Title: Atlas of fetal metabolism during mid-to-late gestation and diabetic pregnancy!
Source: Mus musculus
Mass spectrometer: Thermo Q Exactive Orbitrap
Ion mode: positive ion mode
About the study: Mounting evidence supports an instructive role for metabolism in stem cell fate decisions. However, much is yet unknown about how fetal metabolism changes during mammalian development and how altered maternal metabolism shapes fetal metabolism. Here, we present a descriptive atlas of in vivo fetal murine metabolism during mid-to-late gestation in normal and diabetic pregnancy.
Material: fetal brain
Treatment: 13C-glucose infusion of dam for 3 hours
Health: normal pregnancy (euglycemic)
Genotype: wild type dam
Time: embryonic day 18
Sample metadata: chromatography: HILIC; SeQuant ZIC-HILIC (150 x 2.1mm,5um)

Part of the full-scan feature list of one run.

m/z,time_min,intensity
705.837,16.51,4.3e4
676.810,16.51,4.2e4
778.829,16.51,4.0e4
621.855,16.51,3.7e4
968.775,16.51,3.7e4
590.855,16.51,3.7e4
592.827,16.51,3.4e4
727.819,16.51,3.4e4
508.846,16.51,3.2e4
822.792,16.51,3.0e4
685.828,16.51,2.9e4
552.810,16.51,2.8e4
747.828,16.51,2.8e4
811.802,16.51,2.8e4
601.846,16.51,2.7e4
486.838,16.51,2.6e4
853.793,16.51,2.5e4
579.864,16.51,2.2e4
831.811,16.51,1.8e4
696.818,16.51,1.8e4
862.811,16.51,1.8e4
559.854,16.51,1.8e4
358.892,16.51,1.7e4
612.836,16.51,1.5e4
946.795,16.51,1.4e4
537.873,16.51,9.2e3
928.755,16.51,8.8e3
707.809,16.51,8.4e3
118.121,16.51,7.0e3
484.842,16.51,5.9e3
162.045,16.51,5.1e3
884.793,16.56,6.5e4
252.928,16.56,5.9e4
694.846,16.56,5.6e4
442.900,16.56,3.7e4
842.802,16.56,3.3e4
926.784,16.56,3.2e4
769.810,16.56,3.0e4
142.005,16.56,3.0e4
643.837,16.56,2.8e4
906.774,16.56,2.8e4
698.793,16.56,2.6e4
614.811,16.56,2.4e4
128.969,16.56,2.3e4
895.784,16.56,2.1e4
789.820,16.56,2.1e4
530.830,16.56,2.1e4
873.802,16.56,1.7e4
636.791,16.56,1.5e4
760.792,16.56,1.5e4
216.066,16.56,1.5e4
212.033,16.56,1.4e4
257.149,16.56,1.2e4
169.005,16.56,1.1e4
990.758,16.56,1.1e4
720.774,16.56,9.3e3
342.169,16.56,6.2e3
274.935,16.62,1.6e5
358.918,16.62,1.2e5
212.935,16.62,6.2e4
128.937,16.62,2.8e4
208.938,16.62,2.5e4
724.815,16.62,2.2e4
682.824,16.62,2.1e4
713.823,16.62,1.9e4
766.806,16.62,1.7e4
808.797,16.62,1.7e4
128.958,16.62,1.7e4
128.948,16.62,1.6e4
819.787,16.62,1.5e4
892.780,16.62,1.4e4
755.815,16.62,1.3e4
629.842,16.62,1.3e4
693.814,16.62,1.3e4
861.779,16.62,1.2e4
128.958,16.62,1.1e4
651.823,16.62,1.0e4
945.761,16.62,9.5e3
587.850,16.62,7.9e3
732.802,16.67,3.8e4
816.784,16.67,2.6e4
105.043,16.67,2.5e4
640.833,16.67,2.2e4
671.833,16.67,1.9e4
735.805,16.67,1.7e4
147.998,16.67,1.7e4
598.841,16.67,1.5e4
168.888,16.67,1.4e4
782.775,16.67,1.4e4
794.802,16.67,1.2e4
168.938,16.67,9.4e3
143.985,16.67,8.4e3
290.883,16.73,9.6e4
334.873,16.73,9.3e4
396.873,16.73,7.0e4
542.856,16.73,6.7e4
356.855,16.73,4.4e4
648.820,16.73,4.2e4
564.838,16.73,3.7e4
374.891,16.73,3.6e4
